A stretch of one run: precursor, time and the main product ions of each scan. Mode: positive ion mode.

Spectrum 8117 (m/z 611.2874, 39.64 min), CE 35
593.364 7
592.236 4
579.294 9
578.189 32
561.266 2
450.234 21
449.187 97
448.200 45
437.177 13
436.185 6
435.373 2
434.487 3
399.337 17
398.263 100
397.243 43
381.236 3
369.204 9
368.163 6
367.189 3
366.191 13
365.226 6
349.190 3
337.126 2
237.270 3
236.110 6
196.154 6
195.098 14
174.131 3

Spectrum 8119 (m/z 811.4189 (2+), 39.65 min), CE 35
1222.610 6
1221.579 6
1166.623 4
1165.543 10
1164.512 16
1066.486 5
1065.461 6
995.509 2
994.469 4
802.138 4
801.487 3
793.983 6
793.202 7
789.223 3
788.136 21
737.515 20
736.592 100
728.015 5
723.737 2
723.001 7
722.372 9
681.483 3
680.505 30
679.783 27
666.089 14
308.222 2

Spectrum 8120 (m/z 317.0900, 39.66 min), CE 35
308.735 20
299.226 17
298.343 100
285.130 11
281.066 13
280.238 29
279.322 8
275.892 13
273.951 18
273.192 12
271.253 13
268.326 7
262.079 16
260.963 64
253.194 6
242.197 21
235.272 4
226.919 6
224.958 10
222.902 5
193.060 5
189.076 12
167.129 7
122.893 4
121.086 5
120.103 5
119.048 9
113.114 10

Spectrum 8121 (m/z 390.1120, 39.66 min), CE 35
385.187 10
381.949 26
376.027 27
374.865 9
372.250 100
371.108 32
362.958 14
362.342 36
358.674 29
352.406 22
349.215 9
346.108 10
344.017 16
336.113 9
335.109 16
333.943 15
327.153 18
322.284 16
307.924 94
306.044 9
303.108 8
299.873 13
298.302 37
253.034 21
250.989 12
250.162 11
165.090 30
164.211 17

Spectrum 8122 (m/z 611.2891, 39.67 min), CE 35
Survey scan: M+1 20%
593.208 5
592.272 6
579.320 11
578.252 30
450.243 23
449.223 100
448.178 46
438.036 3
437.087 14
436.168 7
435.256 3
399.308 17
398.245 92
397.248 48
381.322 2
369.207 11
368.206 5
367.292 5
366.198 11
365.156 6
349.217 2
337.277 3
237.229 5
236.166 5
224.115 2
196.107 6
195.036 12
174.198 2

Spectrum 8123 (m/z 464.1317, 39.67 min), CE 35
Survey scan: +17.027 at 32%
455.513 23
454.306 12
450.332 19
449.183 27
447.975 11
446.245 48
445.146 75
442.403 18
436.911 38
436.042 17
423.007 100
418.279 21
408.189 19
405.185 18
403.189 11
400.662 37
387.363 14
374.822 12
361.163 15
358.063 12
297.035 16
288.231 13
281.043 30
209.100 82
208.127 32
195.062 71
193.965 18
193.045 27

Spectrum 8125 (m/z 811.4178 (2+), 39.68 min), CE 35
1222.652 5
1221.575 6
1166.509 4
1165.542 9
1164.567 19
1066.495 4
1065.425 7
995.569 2
994.501 3
801.928 7
794.712 3
793.575 8
792.795 2
789.055 6
788.182 19
737.491 20
736.583 100
728.459 2
727.807 3
723.651 3
722.655 14
680.957 11
680.066 45
667.075 3
666.080 11
538.411 2
456.296 3
308.220 2

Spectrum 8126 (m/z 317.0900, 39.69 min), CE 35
308.782 29
299.164 30
298.286 80
291.069 5
289.176 9
288.275 27
283.904 5
280.323 22
278.882 11
275.979 8
274.037 15
273.013 26
272.329 14
271.312 5
262.153 7
261.073 100
257.984 8
255.184 10
253.083 6
247.151 14
245.154 6
240.088 4
237.950 13
234.287 16
222.870 8
220.125 6
218.914 8
96.039 8

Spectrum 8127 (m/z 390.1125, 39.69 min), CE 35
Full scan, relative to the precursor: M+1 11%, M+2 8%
386.996 9
384.066 16
376.219 32
374.960 11
374.239 30
372.230 61
371.058 42
369.884 11
363.256 13
361.952 17
360.269 10
358.767 12
349.107 28
345.668 27
344.258 33
337.190 10
335.072 18
332.029 10
331.172 9
307.964 100
298.825 14
287.761 10
271.336 13
255.022 12
251.177 19
165.026 18
164.204 13
132.896 10

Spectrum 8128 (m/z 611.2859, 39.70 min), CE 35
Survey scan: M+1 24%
593.318 3
592.231 3
579.349 10
578.301 33
450.228 18
449.210 100
448.238 44
438.170 2
437.193 11
436.254 7
435.291 4
399.344 15
398.274 90
397.272 43
369.207 9
368.202 5
367.316 3
366.273 10
365.248 5
337.154 2
237.181 4
236.206 5
196.220 5
195.175 12
174.144 3

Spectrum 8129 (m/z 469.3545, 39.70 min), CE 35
462.211 5
454.979 13
454.048 65
452.840 100
451.263 27
444.961 6
439.276 8
437.203 12
433.297 5
428.094 13
427.263 15
426.032 46
424.965 87
423.086 10
399.878 10
379.160 7
377.222 8
374.964 4
371.049 6
368.269 5
363.388 5
357.008 9
356.212 4
355.144 17
353.884 4
352.912 14
303.174 4
219.231 5

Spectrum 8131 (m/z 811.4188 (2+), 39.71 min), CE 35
1223.738 2
1222.544 3
1221.569 5
1166.635 4
1165.549 12
1164.506 14
1066.485 4
1065.585 6
995.528 2
994.499 5
801.952 5
801.319 2
794.127 3
793.267 8
789.204 4
788.122 17
737.584 18
736.567 100
727.707 3
723.509 3
722.611 14
681.016 10
680.071 46
666.669 6
665.872 7
538.266 2
308.299 2

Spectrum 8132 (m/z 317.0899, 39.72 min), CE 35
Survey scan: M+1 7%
310.012 14
309.023 44
308.076 28
301.043 23
284.134 13
279.870 30
275.290 21
274.131 22
273.007 40
271.062 19
262.163 35
261.123 100
260.227 10
257.824 27
239.066 19
237.235 18
233.038 16
231.107 24
222.795 14
219.169 11
212.230 14
205.108 31
203.158 11
179.204 15
161.112 15
146.946 11
132.897 10
106.141 27

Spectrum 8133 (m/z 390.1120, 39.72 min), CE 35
386.966 10
381.919 6
380.925 23
374.986 24
373.025 7
372.222 47
371.398 42
369.791 8
362.299 7
354.031 7
349.180 10
346.155 7
344.934 6
344.223 9
338.027 6
337.096 6
335.053 6
332.227 14
326.200 14
322.158 14
319.028 7
316.367 6
307.964 100
303.698 14
297.315 10
266.836 7
165.097 11
164.037 22

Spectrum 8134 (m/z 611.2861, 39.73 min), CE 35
593.295 5
592.295 3
579.342 7
578.210 32
450.188 20
449.204 100
448.263 51
438.071 4
437.191 12
436.322 8
435.379 2
434.338 2
399.285 18
398.227 97
397.218 44
369.189 14
368.196 7
367.205 3
366.250 11
365.266 5
237.225 4
236.123 8
224.259 2
196.202 6
195.070 15
192.204 2
174.187 3

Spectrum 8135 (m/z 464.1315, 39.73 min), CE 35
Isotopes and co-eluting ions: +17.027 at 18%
457.068 17
455.136 19
446.349 73
435.158 23
428.209 38
427.291 18
423.283 41
422.653 84
420.952 25
418.154 25
415.741 13
409.741 21
381.888 18
381.078 23
373.766 21
362.892 19
356.356 23
348.145 15
334.282 24
333.370 15
326.360 16
209.989 20
209.157 65
207.028 14
196.094 29
195.050 100
193.925 48
193.033 30

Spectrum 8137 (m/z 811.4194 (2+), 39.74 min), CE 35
1222.602 3
1221.578 6
1166.629 4
1165.569 10
1164.529 14
1067.473 2
1066.571 5
1065.497 7
994.426 4
802.512 2
801.729 6
794.104 7
793.202 9
788.565 13
787.925 10
737.672 17
736.614 100
727.581 3
723.143 7
722.376 9
681.033 11
680.090 53
666.982 3
666.018 10
456.221 2

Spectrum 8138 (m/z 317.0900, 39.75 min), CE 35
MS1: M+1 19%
308.370 42
306.043 7
303.832 15
302.847 10
302.145 13
300.942 21
299.176 52
298.215 100
295.092 32
291.782 10
290.179 11
286.821 16
281.234 9
278.947 27
277.024 10
276.187 11
273.953 20
273.065 13
271.243 46
270.215 8
264.945 20
262.002 12
260.884 88
239.027 10
217.069 25
211.017 7
207.223 11
119.115 12

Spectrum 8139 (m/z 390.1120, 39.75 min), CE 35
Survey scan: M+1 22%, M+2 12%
376.043 30
375.075 37
374.303 11
372.336 39
371.194 26
367.026 6
360.169 12
349.152 28
340.365 11
335.967 10
334.902 18
334.119 5
332.201 7
331.168 5
330.316 7
321.708 5
308.050 100
306.314 10
297.701 9
290.009 7
277.236 8
269.227 12
268.145 5
252.036 6
245.950 5
218.154 6
165.159 11
164.083 6

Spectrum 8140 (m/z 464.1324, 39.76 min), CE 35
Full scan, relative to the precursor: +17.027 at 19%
459.993 19
455.355 40
454.506 40
449.210 43
448.411 45
445.748 100
440.977 23
440.338 19
430.798 42
428.514 18
423.120 92
422.176 66
418.947 20
418.144 62
405.883 18
405.237 21
388.299 19
374.252 25
371.943 28
364.964 27
346.337 24
334.301 32
293.331 21
210.000 30
209.030 80
208.200 49
195.122 69
194.155 76

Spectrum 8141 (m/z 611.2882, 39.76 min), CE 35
593.227 5
592.206 4
579.216 9
578.255 31
577.420 2
450.164 20
449.197 100
448.172 41
438.283 2
437.188 13
436.208 6
435.280 2
399.178 14
398.242 92
397.228 40
381.239 3
369.200 8
368.195 5
367.305 4
366.219 12
365.269 5
349.211 2
237.235 4
236.103 6
196.138 7
195.069 14
174.210 2

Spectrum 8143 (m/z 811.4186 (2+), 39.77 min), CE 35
1358.692 2
1222.582 4
1221.584 7
1166.530 3
1165.524 10
1164.547 16
1066.619 4
1065.528 8
995.504 3
994.497 3
801.719 7
794.073 3
793.151 8
788.882 3
788.172 20
737.450 19
736.555 100
727.652 3
723.472 2
722.702 12
680.536 28
679.875 29
667.054 2
666.075 13
456.210 2
308.213 2

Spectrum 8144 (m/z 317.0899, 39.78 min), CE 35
309.252 8
288.979 15
281.202 14
276.027 20
275.144 7
274.086 22
273.206 32
270.993 8
267.237 11
264.942 12
262.880 14
261.994 22
261.040 100
258.128 9
253.185 37
250.916 8
244.973 14
238.137 6
237.296 5
224.241 5
223.096 8
218.120 7
212.020 6
205.250 6
189.057 5
150.023 10
136.064 5
120.013 7

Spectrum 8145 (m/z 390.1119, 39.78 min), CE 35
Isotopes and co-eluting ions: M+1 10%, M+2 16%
381.177 20
375.936 30
374.309 10
372.370 39
371.395 37
363.425 11
362.396 7
356.963 7
354.167 10
353.002 5
349.367 8
348.765 11
347.429 6
345.971 11
334.047 12
332.978 5
328.216 10
321.896 25
308.025 100
298.068 9
293.156 6
284.277 10
276.211 7
272.248 8
268.102 9
244.971 9
165.196 22
164.051 13

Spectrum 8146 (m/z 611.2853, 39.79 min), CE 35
593.259 5
592.266 3
579.266 7
578.202 31
450.269 16
449.255 100
448.203 44
438.196 2
437.166 13
436.183 9
435.168 3
399.294 15
398.249 100
397.240 44
381.346 2
370.253 2
369.221 12
368.189 5
367.213 2
366.231 12
365.193 7
337.245 2
237.186 3
236.138 7
224.181 2
196.130 7
195.084 14
174.162 2

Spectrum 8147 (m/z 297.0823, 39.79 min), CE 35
281.103 100

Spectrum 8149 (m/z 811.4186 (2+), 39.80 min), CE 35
1222.662 6
1221.585 10
1166.548 5
1165.584 19
1164.622 28
1066.516 9
1065.560 14
995.533 4
994.552 7
801.696 10
794.141 10
793.260 14
789.147 8
788.152 36
737.889 8
737.074 99
736.350 100
728.478 7
727.576 4
723.664 5
722.585 24
680.935 18
680.101 87
666.529 13
665.826 10
538.313 6
456.180 3
308.197 7

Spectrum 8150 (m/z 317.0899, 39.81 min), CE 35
309.686 29
308.724 31
306.116 8
305.325 12
303.748 15
302.071 8
299.225 31
298.193 100
296.684 8
294.740 7
289.251 10
285.078 9
280.303 25
279.094 13
275.978 14
274.079 32
273.011 23
271.077 13
269.118 10
261.979 17
261.010 79
259.283 9
255.287 9
253.113 20
233.247 9
220.964 8
214.269 9
210.142 8

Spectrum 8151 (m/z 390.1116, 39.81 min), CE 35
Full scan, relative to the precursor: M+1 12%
383.078 8
380.807 18
375.885 10
375.053 19
373.979 14
372.335 58
363.663 12
362.102 8
359.071 16
357.946 7
348.930 54
348.300 14
346.353 10
344.255 18
343.089 14
341.180 11
335.774 7
333.815 14
332.299 10
322.123 12
310.308 7
308.048 100
293.036 7
287.773 12
242.231 10
175.013 7
165.089 25
164.132 15

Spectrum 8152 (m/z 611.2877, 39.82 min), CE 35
593.281 4
592.253 3
579.237 8
578.246 33
561.303 2
450.267 20
449.192 97
448.181 50
438.161 3
437.199 15
436.163 6
435.260 2
414.349 2
399.240 16
398.241 100
397.258 41
369.181 8
368.275 7
367.244 5
366.256 9
365.380 5
237.202 3
236.199 6
196.100 6
195.079 12
174.173 2

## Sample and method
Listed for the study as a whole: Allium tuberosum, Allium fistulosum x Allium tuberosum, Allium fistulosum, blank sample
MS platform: LTQ-FT (Thermo Fisher Scientific)
Sample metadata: organism: Allium fistulosum; cultivar: Nissatonegi; tissue: leaf
Title: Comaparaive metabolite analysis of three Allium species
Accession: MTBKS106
